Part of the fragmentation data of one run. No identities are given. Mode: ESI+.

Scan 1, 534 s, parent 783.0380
<peaks>
80.9473(18)
87.0431(61)
183.0602(17)
184.8820(14)
226.9506(50)
252.8813(17)
253.8822(16)
284.8210(13)
287.6821(13)
710.4973(17)
725.3793(15)
733.4909(23)
734.0052(15)
739.5082(22)
762.5109(91)
762.9296(15)
763.0151(81)
763.4234(16)
763.5046(29)
763.8664(24)
764.1869(23)
764.5314(19)
764.7622(16)
764.8588(27)
779.5096(43)
780.4876(15)
781.5203(14)
783.0399(100)
</peaks>

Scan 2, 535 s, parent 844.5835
<peaks>
99.0801(1)
117.0917(1)
157.1242(1)
175.1354(1)
447.2954(1)
505.3389(1)
737.5079(1)
822.5658(1)
822.9017(1)
840.9009(1)
841.2316(1)
841.5789(2)
841.9092(2)
842.1031(4)
842.2494(1)
842.6055(4)
844.5836(100)
</peaks>

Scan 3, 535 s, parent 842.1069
<peaks>
99.0796(13)
117.0900(16)
158.9660(10)
175.1325(10)
226.9518(14)
273.1815(12)
389.2559(10)
447.2916(24)
505.3316(14)
563.3734(17)
621.4190(16)
622.4201(9)
679.4551(16)
737.4901(21)
738.5052(14)
795.5397(12)
822.5776(11)
822.8976(11)
833.5927(13)
834.0876(10)
839.5591(12)
842.1072(100)
</peaks>

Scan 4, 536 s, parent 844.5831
<peaks>
389.2538(1)
505.3358(1)
563.3808(1)
621.4202(1)
679.4575(1)
795.5385(1)
841.2414(1)
841.5809(2)
841.9206(1)
842.1077(4)
842.2546(1)
842.6030(4)
844.5836(100)
</peaks>

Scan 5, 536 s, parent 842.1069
<peaks>
81.0309(20)
115.0754(13)
117.0897(17)
175.1343(18)
226.9481(16)
233.1773(12)
244.1706(10)
273.1895(10)
331.2066(10)
389.2480(22)
447.2907(32)
505.3360(22)
561.3610(11)
563.3787(29)
621.4190(25)
679.4638(16)
680.4604(11)
735.4974(15)
737.5026(22)
738.4948(10)
795.5318(12)
822.5760(19)
822.9088(12)
834.0802(11)
839.5740(12)
842.1082(100)
</peaks>

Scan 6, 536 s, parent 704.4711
<peaks>
108.1338(3)
157.1240(8)
158.9627(6)
226.9512(14)
252.8723(3)
264.1802(5)
294.8581(2)
301.2029(2)
362.9359(4)
365.1429(12)
390.9498(2)
429.2809(2)
430.9094(7)
493.0318(2)
535.9317(3)
566.9028(2)
652.9367(2)
659.7506(2)
659.9347(2)
660.4399(5)
681.4765(2)
686.4196(2)
700.7969(2)
701.3799(2)
701.9896(8)
702.4951(6)
702.9589(5)
704.4714(100)
</peaks>

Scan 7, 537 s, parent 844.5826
<peaks>
117.0903(1)
273.1843(1)
447.2891(1)
505.3356(1)
563.3773(1)
679.4592(1)
841.1038(1)
841.2289(1)
841.5765(1)
841.9119(1)
842.1096(5)
842.2540(1)
842.6066(5)
844.5822(100)
</peaks>

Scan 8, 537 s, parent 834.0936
<peaks>
87.0427(32)
99.0801(34)
115.0745(25)
117.0911(97)
157.1210(24)
175.1345(46)
186.1242(60)
215.1427(42)
226.9524(32)
233.1714(31)
244.1659(53)
273.1850(43)
340.2282(22)
360.2495(21)
389.2666(34)
418.2975(22)
447.2932(38)
505.3327(35)
563.3740(34)
619.4056(24)
621.4214(41)
679.4710(37)
737.4969(31)
738.5280(26)
829.5585(28)
830.0602(100)
830.5662(86)
831.0691(38)
</peaks>

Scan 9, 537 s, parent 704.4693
<peaks>
87.0432(3)
157.1184(6)
158.9624(3)
177.1213(3)
184.8921(3)
206.1432(7)
226.9498(16)
281.1329(3)
362.9247(4)
365.1331(14)
366.1337(4)
366.1776(2)
392.2497(2)
430.9081(6)
469.2992(3)
469.3351(4)
479.7512(3)
562.7997(3)
595.8950(2)
674.6924(3)
681.4432(3)
681.4813(4)
682.4750(3)
700.9772(3)
701.4720(3)
702.0054(9)
702.4857(6)
704.4704(100)
</peaks>

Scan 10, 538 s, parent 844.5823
<peaks>
175.1330(1)
389.2574(1)
447.2912(1)
505.3367(1)
563.3796(1)
621.4196(1)
679.4634(1)
737.5090(1)
822.5665(1)
840.9048(1)
841.0967(1)
841.5747(1)
841.9149(1)
842.1061(4)
842.2583(1)
842.6016(6)
844.5823(100)
</peaks>

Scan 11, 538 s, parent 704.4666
<peaks>
90.9798(5)
119.0189(3)
158.9625(5)
173.1060(3)
178.0947(3)
205.1618(2)
216.9226(3)
226.9512(15)
293.7070(3)
351.2574(2)
362.9179(7)
365.1405(4)
366.1355(4)
430.9105(8)
469.3235(2)
540.3572(3)
572.7664(3)
601.5380(3)
626.9034(3)
660.4442(2)
681.4663(5)
682.4767(4)
700.8007(2)
701.4661(2)
701.5070(3)
701.9991(9)
702.4832(7)
704.4674(100)
</peaks>

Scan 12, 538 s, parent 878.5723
<peaks>
115.0768(2)
158.9634(3)
216.9231(3)
226.9514(4)
419.2189(2)
430.3239(2)
462.2342(3)
534.2587(2)
594.2723(5)
595.2754(8)
745.1959(3)
822.5626(6)
822.9059(2)
824.6061(2)
836.1033(3)
843.4496(3)
843.5721(13)
844.0774(9)
844.5017(4)
844.5831(100)
844.8156(2)
845.0842(85)
845.5834(59)
846.0884(19)
846.5912(9)
874.5770(12)
875.0778(2)
878.5822(5)
</peaks>

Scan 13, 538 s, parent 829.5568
<peaks>
99.0816(19)
115.0721(7)
117.0902(10)
175.1338(19)
184.8932(6)
186.1225(12)
215.1453(11)
226.9487(8)
244.1663(14)
273.1892(12)
284.8123(5)
331.2274(11)
389.2546(9)
447.2980(11)
505.3304(11)
563.3735(10)
564.3868(7)
621.4165(9)
679.4588(15)
680.4687(6)
735.4945(6)
737.5044(12)
793.5312(8)
795.5411(9)
806.5665(17)
807.5530(7)
827.9062(6)
829.5564(100)
</peaks>

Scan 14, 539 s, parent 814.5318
<peaks>
81.0299(4)
87.0444(3)
117.0894(4)
157.1209(3)
186.1236(3)
200.9505(3)
216.9266(4)
226.9523(3)
255.1611(3)
287.6956(3)
389.2519(3)
430.9236(3)
496.3382(6)
587.5418(4)
678.6021(8)
679.6348(3)
728.0033(3)
737.4951(3)
762.5220(4)
762.9967(5)
785.5089(3)
791.5312(6)
792.0388(7)
792.5391(4)
793.0391(5)
812.0547(11)
812.5535(5)
814.5375(100)
</peaks>

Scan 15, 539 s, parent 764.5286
<peaks>
87.0458(5)
101.0684(7)
117.0899(6)
158.9693(5)
216.9227(4)
226.9499(12)
325.2195(3)
430.9117(5)
438.2881(5)
554.3431(5)
563.4067(4)
601.7996(4)
621.4427(4)
727.9393(5)
738.8981(4)
744.8574(8)
745.1738(8)
745.5151(7)
757.2066(4)
760.5699(4)
761.8511(4)
762.1339(4)
762.2218(8)
762.5447(10)
762.5926(11)
762.8708(17)
763.0056(6)
764.5204(100)
</peaks>

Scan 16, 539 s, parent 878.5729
<peaks>
158.9364(3)
158.9659(6)
226.9483(4)
364.2709(3)
534.2635(5)
535.2519(6)
575.8651(3)
593.2681(3)
595.2823(5)
596.2868(6)
822.9150(5)
823.5604(3)
843.5762(7)
844.0124(4)
844.0798(7)
844.5851(100)
845.0853(74)
845.5859(37)
845.9859(3)
846.0942(12)
846.5885(11)
847.6110(3)
851.5828(3)
874.1039(4)
874.5977(12)
875.5889(5)
876.6248(4)
878.5829(5)
</peaks>

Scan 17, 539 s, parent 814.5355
<peaks>
81.0315(2)
87.0444(3)
117.0927(2)
200.1201(2)
216.9220(2)
226.9503(2)
305.8757(2)
337.8407(2)
365.1363(3)
524.8131(1)
525.3437(2)
587.5431(3)
621.4317(2)
678.6005(3)
679.6056(2)
747.5073(2)
747.5891(2)
762.5159(2)
764.1976(2)
765.1962(2)
769.5267(2)
791.5477(8)
792.0291(6)
792.5432(2)
793.0510(2)
812.0652(11)
812.5618(14)
814.5373(100)
</peaks>

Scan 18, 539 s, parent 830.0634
<peaks>
81.0311(4)
87.0437(4)
101.0946(5)
115.0744(4)
117.0901(8)
157.1218(4)
158.9644(4)
186.1267(8)
215.1456(4)
226.9469(9)
244.1705(4)
273.1873(8)
389.2461(4)
417.2493(3)
447.2898(4)
505.3355(5)
563.3744(8)
621.4155(7)
679.4598(5)
737.4937(5)
806.5565(8)
807.0541(12)
807.5655(4)
827.0762(5)
827.6046(4)
828.0847(4)
828.5526(18)
830.0652(100)
</peaks>

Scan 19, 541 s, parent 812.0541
<peaks>
87.0442(46)
101.0942(10)
117.0924(14)
184.8829(11)
226.9572(10)
316.2073(9)
365.0922(9)
438.8237(9)
496.3303(9)
563.3737(9)
678.6071(18)
678.7906(9)
759.2091(10)
760.5074(11)
762.5261(18)
764.5294(10)
764.8633(9)
768.5336(10)
791.5350(81)
792.0341(41)
792.5418(13)
793.0427(14)
793.5460(9)
808.0458(18)
808.0963(9)
809.5069(9)
809.5784(10)
812.0596(100)
</peaks>

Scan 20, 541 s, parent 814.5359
<peaks>
87.0436(5)
157.1216(1)
197.1159(1)
203.1229(1)
206.1399(1)
216.9194(1)
226.9489(1)
229.1404(1)
255.1549(1)
364.2438(1)
631.3992(1)
678.6008(2)
679.5997(1)
762.5123(1)
763.0023(1)
763.5252(1)
764.1749(1)
764.5201(2)
791.5286(7)
792.0314(6)
792.5296(2)
793.0476(1)
793.5359(1)
811.6205(1)
812.0552(8)
812.5609(13)
812.8874(1)
814.5369(100)
</peaks>

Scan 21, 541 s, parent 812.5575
<peaks>
87.0442(55)
150.1326(10)
203.1270(16)
216.9210(16)
226.9496(18)
341.1947(12)
419.1756(10)
473.2699(9)
502.3252(9)
522.8738(9)
678.5992(31)
679.6079(14)
739.5864(10)
762.5059(24)
763.0078(21)
763.5167(12)
764.1907(11)
764.5332(10)
769.0337(10)
769.5359(13)
791.4590(16)
791.5314(64)
792.0338(99)
792.5322(71)
793.0386(21)
808.5479(14)
809.5640(17)
812.5605(100)
</peaks>

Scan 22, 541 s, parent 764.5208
<peaks>
101.0686(8)
158.9597(7)
167.0719(3)
175.1386(3)
226.9516(12)
291.9573(3)
325.2189(4)
329.2003(3)
360.2527(3)
409.2695(3)
447.2898(3)
455.3173(3)
543.3636(4)
727.9770(3)
728.4927(4)
744.8470(5)
745.1787(5)
752.2869(3)
757.1954(3)
761.6288(4)
761.8478(6)
761.8902(3)
762.1951(4)
762.5083(8)
762.8644(10)
764.5261(100)
</peaks>

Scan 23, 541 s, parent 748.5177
<peaks>
184.8905(10)
189.1433(4)
200.9540(5)
217.2006(6)
226.9498(5)
233.1784(8)
288.9584(4)
320.8649(5)
337.1102(6)
351.2221(10)
384.7594(4)
575.7250(4)
678.6002(24)
679.5952(11)
680.6202(4)
738.9130(4)
740.9783(4)
744.5273(4)
744.8492(27)
744.9711(5)
745.0439(4)
745.1835(41)
745.5172(34)
745.8472(23)
746.1676(5)
746.2045(6)
746.5551(6)
748.5184(100)
</peaks>

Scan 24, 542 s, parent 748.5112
<peaks>
81.0302(5)
117.0879(3)
157.1242(4)
215.1705(2)
216.9224(2)
226.9478(4)
235.1521(3)
244.1689(3)
248.9328(2)
273.1875(3)
365.1464(3)
430.9071(3)
678.6116(23)
679.6045(6)
680.8953(3)
695.6842(2)
714.9008(3)
725.1500(3)
744.8486(30)
745.1784(46)
745.5147(26)
745.8530(19)
745.9276(4)
746.0349(7)
746.1201(3)
746.1873(8)
746.5426(11)
748.5171(100)
</peaks>

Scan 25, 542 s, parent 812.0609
<peaks>
87.0449(51)
175.1383(13)
200.9535(18)
203.1295(21)
226.9474(14)
320.8593(10)
337.0996(15)
365.1313(20)
429.2797(13)
438.2895(12)
531.3260(11)
625.4000(10)
678.6135(35)
748.5132(15)
762.5188(37)
763.0107(24)
763.5079(11)
764.5378(11)
764.8523(10)
768.5430(14)
769.5347(10)
791.5388(91)
792.0355(53)
792.5446(44)
793.0321(23)
793.5203(10)
808.5443(16)
812.0686(100)
</peaks>

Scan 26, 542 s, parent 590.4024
<peaks>
186.1203(2)
226.9556(2)
252.8745(1)
352.8965(1)
571.0616(3)
587.4322(1)
587.5488(100)
588.3776(4)
588.5497(45)
590.4016(22)
</peaks>

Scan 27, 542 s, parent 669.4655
<peaks>
87.0436(24)
90.9737(23)
158.9648(16)
226.9476(58)
252.8655(15)
258.1606(15)
310.8364(14)
362.9246(96)
385.2821(31)
430.9036(17)
488.8131(18)
565.3864(17)
583.0134(15)
617.4359(18)
643.0367(18)
644.7638(19)
648.3320(15)
665.9729(34)
666.2079(100)
666.4683(46)
666.6339(21)
666.7017(32)
666.7720(39)
667.2004(16)
667.4271(39)
667.4861(29)
667.7428(27)
667.7866(64)
</peaks>

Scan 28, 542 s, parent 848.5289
<peaks>
158.9643(2)
184.8844(2)
226.9507(3)
233.1787(1)
271.1503(1)
366.1580(1)
539.2325(1)
678.5924(2)
791.5250(2)
814.5367(8)
815.0406(8)
815.5370(5)
816.0518(2)
822.5682(4)
822.9002(2)
843.5780(1)
844.0767(3)
844.5819(90)
844.8400(1)
845.0857(100)
845.1981(1)
845.2487(1)
845.3093(1)
845.4097(2)
845.5865(59)
846.0904(26)
846.5915(10)
846.9236(2)
</peaks>

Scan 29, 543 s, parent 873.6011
<peaks>
226.9510(1)
445.2015(1)
446.2139(1)
447.2147(2)
459.2188(5)
460.2239(4)
461.2319(5)
462.2370(2)
505.2247(3)
519.2396(2)
533.2554(30)
534.2583(11)
535.2570(2)
592.2684(13)
593.2746(49)
594.2775(20)
595.2869(3)
870.5774(1)
871.1312(3)
871.3778(1)
871.5745(100)
873.5988(56)
</peaks>

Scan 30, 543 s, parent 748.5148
<peaks>
99.0803(4)
117.0900(3)
137.1096(3)
352.2207(3)
395.2808(2)
413.2815(4)
446.7159(3)
472.9038(2)
548.6298(2)
621.3894(3)
670.1122(2)
678.6127(11)
679.5990(4)
700.5803(3)
728.9692(3)
729.4989(3)
737.5324(4)
744.4803(5)
744.8368(13)
745.1832(14)
745.2350(3)
745.5131(22)
745.8406(9)
746.1302(3)
746.1716(3)
746.5345(5)
746.6258(3)
748.5160(100)
</peaks>

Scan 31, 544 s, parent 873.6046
<peaks>
226.9494(1)
446.2095(1)
447.2229(2)
459.2180(6)
460.2219(6)
461.2345(4)
491.2481(1)
505.2268(3)
519.2419(2)
520.2569(2)
533.2562(27)
534.2566(10)
535.2610(3)
592.2666(15)
593.2769(43)
594.2784(18)
595.2839(3)
844.5874(1)
870.5698(1)
871.1304(5)
871.5743(100)
873.6019(98)
</peaks>

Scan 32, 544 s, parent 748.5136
<peaks>
108.0858(2)
175.1332(2)
218.9278(2)
226.9488(2)
252.8750(2)
265.9513(2)
331.2112(2)
343.1967(2)
363.9178(2)
368.9985(2)
373.2372(2)
466.3399(2)
482.7849(2)
678.6027(9)
679.4902(2)
679.6086(6)
719.4893(2)
727.5084(2)
727.9906(3)
744.1019(2)
744.8439(9)
745.1852(19)
745.5193(10)
745.8384(9)
746.0428(9)
746.3867(2)
746.5427(6)
748.5139(100)
</peaks>

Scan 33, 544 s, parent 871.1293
<peaks>
117.0893(3)
175.1318(2)
226.9510(5)
431.1879(4)
432.2307(2)
434.2384(2)
445.2108(2)
446.2115(3)
447.2169(4)
459.2189(10)
460.2215(12)
461.2338(6)
462.2470(3)
474.2399(2)
505.2252(7)
506.2281(3)
519.2369(5)
533.2551(64)
534.2579(21)
535.2623(4)
560.2409(2)
592.2695(35)
593.1899(2)
593.2759(100)
594.2789(42)
595.2812(11)
732.6659(2)
871.1245(7)
</peaks>

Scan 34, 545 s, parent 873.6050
<peaks>
175.1310(1)
226.9523(2)
432.1906(1)
445.2099(1)
446.2074(1)
447.2182(2)
447.2935(1)
459.2180(4)
460.2264(4)
461.2298(3)
462.2334(1)
505.2231(2)
506.2292(1)
520.2438(1)
533.2552(22)
534.2572(8)
535.2608(2)
565.2848(1)
566.8792(1)
592.2687(10)
593.2748(35)
594.2788(14)
595.2849(3)
621.4237(1)
679.4637(1)
871.1185(3)
871.5750(67)
873.6027(100)
</peaks>

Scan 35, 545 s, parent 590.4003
<peaks>
99.0796(1)
157.1184(1)
184.8883(2)
186.1260(1)
215.1408(1)
216.9214(2)
252.8730(1)
320.8563(1)
331.2288(1)
380.2493(1)
389.2516(1)
447.2888(2)
563.3750(2)
572.3402(1)
587.4762(3)
587.5494(42)
588.2528(1)
588.3914(1)
588.4863(1)
588.5515(22)
588.7413(1)
590.4002(100)
</peaks>

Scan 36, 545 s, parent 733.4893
<peaks>
133.9840(2)
157.1150(3)
158.9643(5)
174.1253(3)
206.1422(4)
216.9227(4)
226.9495(19)
362.9245(8)
392.9237(2)
430.9146(9)
455.9526(3)
498.9023(4)
527.3759(2)
566.8501(2)
607.4354(2)
648.8779(3)
668.7919(2)
687.5458(3)
699.4698(3)
710.4980(4)
710.9853(5)
711.5240(3)
730.4411(2)
730.8882(3)
731.0130(7)
731.1132(2)
731.5105(4)
733.4889(100)
</peaks>

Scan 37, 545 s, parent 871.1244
<peaks>
158.9647(3)
226.9499(4)
431.1958(2)
446.2043(2)
447.2194(5)
459.2158(9)
460.2265(10)
461.2317(8)
462.2301(3)
492.2452(3)
505.2261(7)
517.2328(2)
519.2375(5)
532.2491(2)
533.2560(58)
534.2578(22)
535.2601(3)
565.2754(2)
577.2488(2)
592.2675(27)
593.2745(100)
594.2767(28)
595.2826(7)
621.4160(2)
737.5059(5)
795.5411(2)
867.5826(2)
871.1238(11)
</peaks>

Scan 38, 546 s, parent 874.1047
<peaks>
117.0896(1)
226.9495(1)
447.2207(1)
447.2950(1)
459.2127(2)
460.2244(2)
461.2302(2)
462.2399(1)
492.2443(1)
505.2293(1)
519.2331(1)
533.2545(14)
534.2582(5)
535.2657(1)
592.2672(6)
593.2756(22)
594.2800(8)
595.2811(1)
793.5312(1)
795.5408(1)
822.9193(1)
870.6166(1)
871.1280(5)
871.4413(1)
871.5737(40)
872.1308(2)
872.5800(30)
874.1067(100)
</peaks>

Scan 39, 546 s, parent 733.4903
<peaks>
90.9763(3)
99.0800(4)
157.1072(2)
158.9647(4)
184.8861(3)
215.1507(2)
226.9521(16)
252.8818(3)
335.8582(2)
360.2476(2)
362.9280(7)
430.9174(4)
566.3973(2)
566.8787(2)
620.8649(3)
624.7820(3)
643.4553(3)
679.6193(2)
687.5090(4)
689.4500(2)
710.4853(5)
710.9870(3)
711.4958(4)
718.4866(2)
730.5297(4)
731.0139(10)
731.5092(7)
733.4926(100)
</peaks>

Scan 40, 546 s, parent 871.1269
<peaks>
213.1103(3)
226.9504(6)
433.2370(3)
447.2144(4)
448.2208(2)
459.2202(7)
460.2239(12)
461.2306(10)
462.2420(3)
492.2439(2)
505.2236(7)
505.3316(4)
519.2388(4)
520.2461(3)
532.2473(3)
533.2546(57)
534.2583(19)
535.2615(7)
563.3705(3)
564.2437(3)
592.2708(31)
593.2772(100)
594.2792(30)
595.2831(7)
621.4152(2)
679.4604(3)
795.5491(2)
871.1213(6)
</peaks>

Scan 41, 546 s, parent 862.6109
<peaks>
87.0451(18)
99.0779(18)
117.0903(36)
157.1018(17)
175.1325(42)
215.1449(51)
226.9505(53)
233.1739(56)
252.8771(21)
302.2043(39)
302.7093(23)
331.2282(18)
445.2735(24)
447.3021(21)
456.8503(17)
505.3354(23)
621.4163(22)
679.4510(27)
737.5130(31)
738.5121(17)
795.5456(34)
841.5882(28)
841.9084(23)
858.5841(65)
859.0811(100)
859.5930(72)
859.7012(17)
860.5947(18)
</peaks>

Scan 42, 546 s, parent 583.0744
<peaks>
81.0682(36)
99.0766(32)
101.0953(29)
117.0892(100)
157.1019(27)
175.1411(38)
184.8908(65)
215.1398(40)
226.9534(47)
228.8151(37)
229.1480(27)
234.1830(30)
244.1686(58)
247.8278(61)
252.8779(33)
267.1842(39)
273.1920(65)
331.1973(27)
351.2189(27)
380.2390(41)
401.1401(41)
430.2792(27)
447.9029(45)
467.3066(31)
496.3360(67)
503.3106(30)
580.0592(37)
580.7002(44)
</peaks>

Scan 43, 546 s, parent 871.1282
<peaks>
117.0904(3)
226.9489(5)
389.2504(4)
445.1955(4)
447.2222(4)
447.2944(4)
459.2163(7)
460.2240(12)
461.2337(10)
505.2291(6)
505.3398(3)
519.2487(4)
533.2562(58)
534.2581(17)
535.2601(4)
563.3712(7)
566.8928(4)
592.2728(26)
593.2773(100)
594.2766(32)
595.2822(10)
621.4175(3)
679.4624(6)
680.4640(3)
737.5020(4)
795.5450(6)
863.1149(3)
871.1245(34)
</peaks>

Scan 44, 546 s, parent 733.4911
<peaks>
87.0437(2)
99.0802(2)
115.0719(2)
117.0890(4)
157.1230(4)
158.9649(6)
177.1211(2)
200.9531(3)
226.9524(14)
270.9808(2)
285.1866(2)
297.2077(2)
319.2264(2)
333.2025(3)
362.9253(5)
380.2685(2)
380.7448(2)
430.9146(8)
620.4162(2)
641.1070(2)
688.5447(2)
710.4882(4)
710.9828(2)
730.5103(3)
731.0118(5)
731.5446(3)
731.6273(2)
733.4933(100)
</peaks>

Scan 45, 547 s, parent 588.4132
<peaks>
81.0297(67)
155.0659(33)
184.8883(57)
226.9491(37)
244.1657(37)
247.8308(100)
267.1828(74)
271.1520(50)
273.1860(76)
302.2137(45)
389.2489(67)
447.2972(91)
505.3226(49)
561.3604(41)
563.3765(47)
583.4271(47)
585.6360(49)
</peaks>

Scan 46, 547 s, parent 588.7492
<peaks>
81.0322(59)
117.0918(54)
175.1326(80)
215.1493(76)
216.9204(91)
226.9501(100)
228.8212(50)
233.1765(51)
273.1822(65)
329.2021(50)
389.2421(61)
447.2972(78)
467.8184(47)
505.3298(83)
</peaks>

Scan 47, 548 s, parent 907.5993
<peaks>
184.8933(3)
226.9494(10)
271.1526(2)
320.8702(2)
367.2496(2)
371.2450(3)
507.3451(2)
566.8818(2)
650.5082(2)
777.5153(3)
872.6021(6)
873.0996(6)
873.6068(100)
873.9552(3)
874.1027(86)
874.5430(5)
874.6074(43)
875.1024(17)
875.3536(2)
875.6185(5)
876.1146(5)
876.6141(2)
880.6044(2)
881.2896(3)
903.0724(2)
904.6219(4)
905.6313(4)
907.6124(9)
</peaks>

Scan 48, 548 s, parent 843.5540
<peaks>
203.1285(3)
226.9523(3)
505.3474(1)
590.4297(1)
678.6145(1)
679.4805(1)
764.5334(3)
792.0377(2)
815.5388(2)
820.5548(4)
821.0474(6)
821.5410(4)
822.2238(1)
822.5621(3)
822.8974(2)
839.5387(2)
839.9209(2)
840.2650(2)
840.5911(2)
840.9017(6)
841.0822(7)
841.2312(9)
841.5816(45)
841.6671(3)
841.7951(2)
841.9171(33)
842.0169(3)
843.5585(100)
</peaks>

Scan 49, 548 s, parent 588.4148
<peaks>
115.0727(76)
117.0920(100)
157.1077(67)
186.1248(97)
213.1132(47)
226.9525(46)
228.8192(45)
247.8342(90)
248.1604(49)
273.1877(46)
313.1964(44)
380.2393(75)
389.2510(61)
409.2667(78)
447.3022(90)
503.3286(61)
505.3401(49)
554.3782(51)
564.3799(60)
</peaks>

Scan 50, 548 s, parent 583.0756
<peaks>
81.0310(62)
115.0745(24)
117.0901(46)
175.1333(28)
186.1279(70)
215.1442(30)
226.9483(56)
228.8171(39)
243.9411(23)
244.1647(66)
247.8272(35)
248.1615(25)
273.1824(49)
302.2058(26)
351.2210(24)
380.7424(36)
390.2488(26)
409.2666(70)
409.7672(49)
447.2914(49)
487.3375(29)
505.3332(25)
516.3497(25)
525.3506(38)
526.3513(38)
580.0540(100)
580.3886(65)
580.7133(30)
</peaks>

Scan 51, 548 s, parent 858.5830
<peaks>
99.0803(7)
101.0951(9)
117.0905(8)
157.1196(5)
175.1331(11)
226.9515(7)
233.1767(3)
252.8758(5)
273.1885(14)
302.2078(9)
331.2261(8)
389.2579(7)
447.2956(5)
505.3326(6)
506.3474(4)
563.3763(10)
587.5522(4)
621.4194(7)
679.4571(6)
737.4963(4)
795.5564(4)
834.5834(4)
835.5720(6)
836.0803(11)
841.5865(4)
853.6018(6)
856.1050(6)
858.5813(100)
</peaks>

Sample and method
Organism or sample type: Homo sapiens
Instrument: maXis
Sample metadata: material: feces
Study: Danone fermentation study
